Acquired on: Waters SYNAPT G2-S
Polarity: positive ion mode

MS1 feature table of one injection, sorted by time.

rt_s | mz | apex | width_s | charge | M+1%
456 | 707.3602 | 6.7e3 | 23 | - | -
456 | 749.3818 | 6.4e3 | 23 | - | -
456 | 551.6199 | 6.1e3 | 23 | - | -
456 | 707.5024 | 6.0e3 | 21 | - | -
456 | 692.7912 | 5.9e3 | 26 | - | -
456 | 819.0761 | 5.8e3 | 26 | 3 | 112
456 | 707.7895 | 5.2e3 | 21 | - | -
456 | 694.3528 | 5.2e3 | 42 | - | -
456 | 818.9082 | 5.1e3 | 26 | 3 | 117
456 | 618.9424 | 4.7e3 | 26 | - | -
456 | 798.2302 | 4.7e3 | 18 | - | -
456 | 614.8091 | 4.6e3 | 30 | - | -
456 | 705.6435 | 4.5e3 | 23 | - | -
456 | 733.2192 | 3.7e3 | 30 | - | -
456 | 601.3025 | 3.6e3 | 39 | - | -
456 | 665.3357 | 3.2e3 | 93 | - | -
456 | 674.3476 | 2.4e3 | 34 | - | -
460 | 697.3512 | 4.9e3 | 51 | - | -
460 | 592.2986 | 3.9e3 | 30 | - | -
460 | 725.3519 | 3.5e3 | 65 | - | -
460 | 791.3860 | 3.4e3 | 51 | - | -
460 | 635.3126 | 3.0e3 | 69 | - | -
460 | 810.9147 | 2.6e3 | 30 | - | -
460 | 716.3339 | 2.5e3 | 65 | - | -
460 | 633.3275 | 2.2e3 | 44 | - | -
465 | 798.0676 | 7.4e3 | 23 | - | -
465 | 668.3318 | 7.1e3 | 21 | - | -
465 | 657.3325 | 6.8e3 | 39 | - | -
465 | 598.8038 | 6.7e3 | 21 | - | -
465 | 779.3787 | 6.3e3 | 34 | - | -
465 | 681.4895 | 6.0e3 | 35 | - | -
465 | 798.3919 | 5.5e3 | 39 | - | -
465 | 631.3153 | 5.2e3 | 47 | - | -
465 | 598.3052 | 5.0e3 | 18 | - | -
465 | 757.3813 | 5.0e3 | 21 | - | -
465 | 709.3559 | 4.6e3 | 47 | - | -
465 | 681.6338 | 4.4e3 | 64 | - | -
465 | 699.3499 | 3.8e3 | 25 | - | -
465 | 638.3308 | 3.6e3 | 30 | - | -
465 | 655.3489 | 3.1e3 | 39 | - | -
465 | 719.3437 | 2.7e3 | 56 | - | -
465 | 616.3045 | 2.6e3 | 55 | - | -
465 | 689.3583 | 2.6e3 | 47 | - | -
465 | 645.3210 | 2.5e3 | 65 | - | -
465 | 608.3035 | 2.4e3 | 46 | - | -
465 | 590.3091 | 2.3e3 | 56 | - | -
469 | 754.2237 | 8.9e3 | 25 | - | -
469 | 660.3387 | 8.3e3 | 30 | - | -
469 | 723.3672 | 7.9e3 | 34 | - | -
469 | 695.3574 | 7.9e3 | 16 | - | -
469 | 847.8948 | 6.9e3 | 16 | 2 | 105
469 | 797.4051 | 6.0e3 | 26 | - | -
469 | 656.3465 | 5.8e3 | 23 | - | -
469 | 593.3034 | 5.3e3 | 34 | - | -
469 | 699.4959 | 5.2e3 | 23 | - | -
469 | 684.4878 | 5.0e3 | 39 | - | -
469 | 807.3707 | 4.4e3 | 21 | - | -
469 | 667.3377 | 4.2e3 | 60 | - | -
469 | 612.3052 | 3.8e3 | 39 | - | -
469 | 706.3528 | 3.7e3 | 47 | - | -
469 | 673.3482 | 3.6e3 | 60 | - | -
469 | 777.3879 | 3.5e3 | 42 | - | -
469 | 684.3272 | 3.4e3 | 85 | - | -
469 | 662.3129 | 3.4e3 | 42 | - | -
469 | 704.3394 | 2.5e3 | 39 | - | -
474 | 701.3545 | 3.2e3 | 46 | - | -
474 | 738.3520 | 2.6e3 | 132 | - | -
474 | 634.3140 | 2.4e3 | 56 | - | -
477 | 677.6311 | 9.9e3 | 21 | - | -
477 | 566.1717 | 8.2e3 | 21 | - | -
477 | 593.0536 | 7.8e3 | 17 | - | -
477 | 790.3989 | 6.7e3 | 30 | - | -
477 | 596.3068 | 5.3e3 | 30 | 1 | 43
477 | 794.2376 | 4.2e3 | 16 | - | -
477 | 683.3463 | 4.1e3 | 39 | - | -
477 | 789.3827 | 4.0e3 | 37 | - | -
477 | 674.3402 | 2.5e3 | 60 | - | -
477 | 649.3208 | 2.4e3 | 25 | - | -
477 | 744.3494 | 2.2e3 | 21 | - | -
481 | 832.3959 | 3.8e3 | 21 | - | -
481 | 717.3671 | 2.5e3 | 42 | - | -
481 | 648.3317 | 2.0e3 | 30 | - | -
481 | 713.6416 | 1.9e3 | 21 | - | -
486 | 688.3459 | 9.1e3 | 21 | - | -
486 | 580.3018 | 9.0e3 | 26 | - | -
486 | 776.3709 | 3.5e3 | 107 | - | -
486 | 682.3401 | 3.3e3 | 34 | - | -
486 | 664.3170 | 2.9e3 | 25 | - | -
486 | 712.3530 | 2.5e3 | 73 | - | -
486 | 568.2959 | 2.1e3 | 60 | - | -
490 | 755.3599 | 9.0e3 | 21 | - | -
490 | 648.3171 | 6.5e3 | 22 | - | -
490 | 624.3199 | 4.8e3 | 56 | - | -
490 | 827.1359 | 4.7e3 | 12 | - | -
490 | 653.3198 | 4.6e3 | 26 | - | -
490 | 239.0883 | 4.3e3 | 17 | - | -
490 | 684.3409 | 2.7e3 | 30 | - | -
490 | 584.3051 | 2.7e3 | 25 | - | -
490 | 774.3641 | 2.6e3 | 33 | - | -
490 | 741.3608 | 2.6e3 | 30 | - | -
